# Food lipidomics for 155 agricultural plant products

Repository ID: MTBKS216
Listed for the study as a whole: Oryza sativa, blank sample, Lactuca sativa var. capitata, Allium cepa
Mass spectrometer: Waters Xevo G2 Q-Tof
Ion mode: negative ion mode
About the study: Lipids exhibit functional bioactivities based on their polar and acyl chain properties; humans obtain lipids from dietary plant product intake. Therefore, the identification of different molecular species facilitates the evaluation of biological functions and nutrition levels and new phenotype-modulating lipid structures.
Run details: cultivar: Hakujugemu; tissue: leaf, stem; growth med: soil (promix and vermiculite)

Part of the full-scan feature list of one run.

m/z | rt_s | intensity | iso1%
101.935 | 301 | 3.5e2 | -
939.559 | 301 | 3.2e2 | -
136.050 | 301 | 2.4e2 | -
803.559 | 301 | 4.0e2 | -
1011.542 | 301 | 3.3e2 | -
853.608 | 301 | 3.8e2 | -
783.576 | 301 | 3.6e2 | -
123.053 | 301 | 3.3e2 | -
1015.501 | 301 | 2.6e2 | -
461.400 | 302 | 7.2e2 | -
857.605 | 302 | 4.0e2 | -
195.810 | 302 | 5.8e2 | -
768.569 | 302 | 4.7e2 | -
803.599 | 302 | 4.6e2 | -
1000.520 | 302 | 4.4e2 | -
913.673 | 302 | 2.5e2 | -
870.609 | 302 | 2.4e2 | -
804.565 | 302 | 3.9e2 | -
956.537 | 302 | 3.5e2 | -
462.406 | 302 | 5.3e2 | -
691.434 | 302 | 4.2e2 | -
981.522 | 302 | 4.2e2 | -
1037.528 | 302 | 2.2e2 | -
1111.506 | 302 | 2.1e2 | -
485.279 | 303 | 2.6e2 | -
760.619 | 303 | 7.2e2 | -
990.649 | 303 | 3.8e2 | -
858.600 | 303 | 3.2e2 | -
533.431 | 303 | 6.5e2 | -
893.664 | 303 | 5.1e2 | -
115.921 | 303 | 2.5e2 | -
144.881 | 303 | 3.4e2 | -
938.543 | 303 | 3.0e2 | -
136.053 | 303 | 2.6e2 | -
972.527 | 304 | 7.5e2 | -
1011.528 | 304 | 5.0e2 | -
857.595 | 304 | 4.5e2 | -
1008.509 | 304 | 4.3e2 | -
761.619 | 304 | 3.5e2 | -
1084.507 | 304 | 2.3e2 | -
121.042 | 304 | 2.2e2 | -
926.610 | 304 | 6.3e2 | -
830.663 | 304 | 3.1e2 | -
159.978 | 304 | 3.0e2 | -
822.521 | 304 | 2.7e2 | -
761.631 | 304 | 2.6e2 | -
504.419 | 304 | 6.9e2 | -
952.527 | 304 | 5.2e2 | -
142.884 | 304 | 3.8e2 | -
195.813 | 304 | 3.5e2 | -
960.497 | 304 | 2.3e2 | -
545.466 | 304 | 2.9e2 | -
996.695 | 305 | 4.4e2 | -
995.522 | 305 | 3.5e2 | -
1015.511 | 305 | 2.8e2 | -
982.507 | 305 | 3.8e2 | 79
943.504 | 305 | 3.6e2 | -
320.716 | 305 | 3.2e2 | -
691.427 | 305 | 3.1e2 | -
997.722 | 305 | 2.8e2 | -
992.541 | 305 | 2.8e2 | -
1011.573 | 305 | 2.9e2 | -
960.676 | 305 | 2.2e2 | -
967.529 | 305 | 3.7e2 | -
962.497 | 305 | 2.6e2 | -
200.860 | 305 | 2.1e2 | -
771.565 | 306 | 5.7e2 | -
1014.521 | 306 | 2.7e2 | -
996.540 | 306 | 2.5e2 | -
959.474 | 306 | 3.8e2 | -
960.513 | 306 | 3.6e2 | -
137.009 | 306 | 3.2e2 | -
857.613 | 306 | 3.0e2 | -
814.548 | 306 | 2.0e2 | -
1083.485 | 306 | 3.6e2 | -
1021.525 | 306 | 3.1e2 | -
322.714 | 306 | 2.4e2 | -
697.473 | 306 | 2.4e2 | -
957.526 | 306 | 6.0e2 | -
986.500 | 306 | 5.5e2 | -
123.055 | 306 | 4.9e2 | -
1085.504 | 306 | 4.1e2 | 30
107.023 | 306 | 2.3e2 | -
926.593 | 306 | 2.3e2 | -
800.548 | 307 | 6.1e2 | -
671.464 | 307 | 5.2e2 | -
299.202 | 307 | 3.7e2 | -
968.690 | 307 | 5.2e2 | 60
761.620 | 307 | 2.3e2 | -
874.665 | 307 | 5.2e2 | -
987.509 | 307 | 6.0e2 | -
1084.495 | 307 | 4.4e2 | -
804.580 | 307 | 2.6e2 | -
1022.535 | 307 | 2.4e2 | -
199.805 | 308 | 5.1e2 | -
956.540 | 308 | 4.4e2 | -
1015.527 | 308 | 3.6e2 | -
134.894 | 308 | 3.1e2 | -
772.622 | 308 | 2.1e2 | -
802.554 | 308 | 5.3e2 | -
995.537 | 308 | 5.2e2 | -
1067.501 | 308 | 3.9e2 | -
790.629 | 308 | 3.8e2 | -
990.510 | 308 | 2.0e2 | -
695.454 | 308 | 5.6e2 | -
959.500 | 308 | 5.6e2 | -
1014.504 | 308 | 3.4e2 | -
986.515 | 308 | 7.5e2 | -
829.606 | 308 | 2.7e2 | -
1022.504 | 308 | 2.6e2 | -
693.446 | 309 | 4.5e2 | -
121.041 | 309 | 4.0e2 | -
1011.527 | 309 | 3.8e2 | -
984.528 | 309 | 3.2e2 | -
124.054 | 309 | 2.3e2 | -
599.536 | 309 | 4.8e2 | -
960.510 | 309 | 4.0e2 | -
958.655 | 309 | 2.0e2 | -
109.039 | 309 | 6.9e2 | -
856.598 | 309 | 5.9e2 | 70
137.030 | 309 | 5.4e2 | -
691.436 | 309 | 4.7e2 | -
951.506 | 309 | 4.0e2 | -
984.564 | 309 | 3.7e2 | -
936.514 | 309 | 3.0e2 | -
1012.542 | 309 | 4.7e2 | -
137.012 | 309 | 2.6e2 | -
973.510 | 310 | 6.4e2 | -
987.496 | 310 | 5.8e2 | -
968.709 | 310 | 5.1e2 | -
801.557 | 310 | 3.3e2 | -
894.606 | 310 | 5.1e2 | 65
723.532 | 310 | 3.6e2 | -
672.468 | 310 | 3.6e2 | -
961.492 | 310 | 3.6e2 | -
322.711 | 310 | 2.5e2 | -
887.594 | 310 | 2.2e2 | -
883.529 | 310 | 7.6e2 | -
626.544 | 310 | 6.5e2 | 33
969.703 | 310 | 2.3e2 | -
967.693 | 311 | 4.3e2 | -
883.541 | 311 | 7.3e2 | -
737.604 | 311 | 6.7e2 | -
750.549 | 311 | 6.5e2 | 44
1456.231 | 311 | 2.9e2 | -
996.534 | 311 | 2.5e2 | -
1021.474 | 311 | 2.4e2 | -
691.570 | 311 | 6.5e2 | 18
180.839 | 312 | 7.1e2 | -
144.882 | 312 | 3.7e2 | -
1012.571 | 312 | 2.9e2 | -
973.562 | 312 | 2.8e2 | -
1111.499 | 312 | 2.3e2 | -
199.804 | 313 | 5.4e2 | -
1009.534 | 313 | 5.1e2 | -
134.896 | 313 | 4.9e2 | -
962.529 | 313 | 4.1e2 | -
219.846 | 313 | 4.0e2 | -
255.824 | 313 | 2.8e2 | -
999.572 | 314 | 7.0e2 | -
221.842 | 314 | 3.4e2 | -
1002.551 | 314 | 3.4e2 | -
935.522 | 314 | 3.3e2 | -
980.545 | 314 | 2.9e2 | -
1009.554 | 316 | 4.8e2 | -
1027.426 | 316 | 4.3e2 | -
1080.441 | 316 | 3.7e2 | -
1049.549 | 316 | 3.6e2 | -
959.529 | 316 | 3.3e2 | -
1029.427 | 316 | 2.7e2 | -
967.541 | 316 | 2.7e2 | -
968.519 | 316 | 2.6e2 | -
1018.582 | 316 | 2.2e2 | -
1096.486 | 317 | 6.9e2 | -
931.494 | 317 | 6.8e2 | -
1025.543 | 317 | 4.1e2 | -
1072.374 | 317 | 2.5e2 | -
1000.559 | 318 | 7.4e2 | -
1073.394 | 318 | 4.4e2 | -
1030.581 | 318 | 3.0e2 | -
1039.474 | 318 | 2.8e2 | -
996.561 | 318 | 2.7e2 | -
1023.537 | 318 | 2.3e2 | -
1007.545 | 320 | 6.1e2 | 68
980.558 | 320 | 6.0e2 | -
1004.555 | 320 | 5.2e2 | -
1013.559 | 320 | 4.3e2 | -
1012.562 | 320 | 3.7e2 | -
318.722 | 321 | 2.1e2 | -
1011.578 | 322 | 2.7e2 | -
893.654 | 323 | 5.9e2 | 62
815.591 | 323 | 3.6e2 | -
931.599 | 323 | 3.2e2 | -
654.604 | 324 | 6.9e2 | -
817.638 | 324 | 6.1e2 | -
912.674 | 324 | 5.9e2 | -
1052.497 | 324 | 4.2e2 | -
814.585 | 324 | 4.1e2 | -
967.570 | 324 | 2.6e2 | -
133.041 | 324 | 2.2e2 | -
